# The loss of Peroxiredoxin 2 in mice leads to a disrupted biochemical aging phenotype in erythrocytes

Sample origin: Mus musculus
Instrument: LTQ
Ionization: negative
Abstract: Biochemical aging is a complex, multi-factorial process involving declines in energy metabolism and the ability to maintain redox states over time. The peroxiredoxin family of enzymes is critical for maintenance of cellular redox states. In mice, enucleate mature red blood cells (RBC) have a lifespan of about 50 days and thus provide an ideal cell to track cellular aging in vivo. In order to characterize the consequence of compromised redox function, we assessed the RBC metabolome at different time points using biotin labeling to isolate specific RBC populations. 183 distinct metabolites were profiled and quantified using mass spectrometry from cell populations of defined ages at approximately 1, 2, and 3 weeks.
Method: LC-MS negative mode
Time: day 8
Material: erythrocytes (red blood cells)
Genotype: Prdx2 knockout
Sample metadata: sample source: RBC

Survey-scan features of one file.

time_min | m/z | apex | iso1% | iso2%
5.20 | 512.4 | 1.5e3 | - | -
5.20 | 539.2 | 1.2e3 | - | -
5.20 | 648.6 | 9.7e2 | - | -
5.21 | 398.3 | 1.2e4 | - | -
5.21 | 320.3 | 8.7e3 | - | -
5.21 | 314.3 | 6.3e3 | - | -
5.21 | 405.4 | 5.4e3 | - | -
5.21 | 762.3 | 4.0e3 | - | -
5.21 | 425.1 | 3.7e3 | - | -
5.21 | 808.8 | 3.2e3 | - | -
5.21 | 494.3 | 3.1e3 | - | -
5.21 | 391.2 | 3.1e3 | - | -
5.21 | 196.2 | 2.7e3 | - | -
5.21 | 795.2 | 2.6e3 | - | -
5.21 | 556.0 | 2.4e3 | - | -
5.21 | 480.5 | 1.8e3 | - | -
5.21 | 536.2 | 1.4e3 | - | -
5.21 | 749.5 | 1.0e3 | - | -
5.21 | 406.4 | 7.3e3 | - | -
5.21 | 770.1 | 5.0e3 | 49 | -
5.21 | 220.2 | 4.1e3 | - | -
5.21 | 111.1 | 3.3e3 | - | -
5.21 | 678.0 | 3.3e3 | - | -
5.21 | 246.2 | 2.7e3 | - | -
5.21 | 504.2 | 1.9e3 | - | -
5.21 | 872.4 | 1.6e3 | - | -
5.21 | 260.1 | 1.6e3 | - | -
5.21 | 810.5 | 1.5e3 | - | -
5.21 | 537.2 | 1.4e3 | - | -
5.21 | 534.2 | 1.3e3 | - | -
5.21 | 653.1 | 9.5e2 | - | -
5.22 | 385.2 | 7.2e3 | - | -
5.22 | 437.6 | 2.7e3 | - | -
5.22 | 847.1 | 2.6e3 | - | -
5.22 | 142.2 | 2.3e3 | - | -
5.22 | 258.3 | 2.3e3 | - | -
5.22 | 420.2 | 2.0e3 | - | -
5.22 | 640.3 | 2.0e3 | - | -
5.23 | 359.2 | 1.2e4 | - | -
5.23 | 393.3 | 6.1e3 | - | -
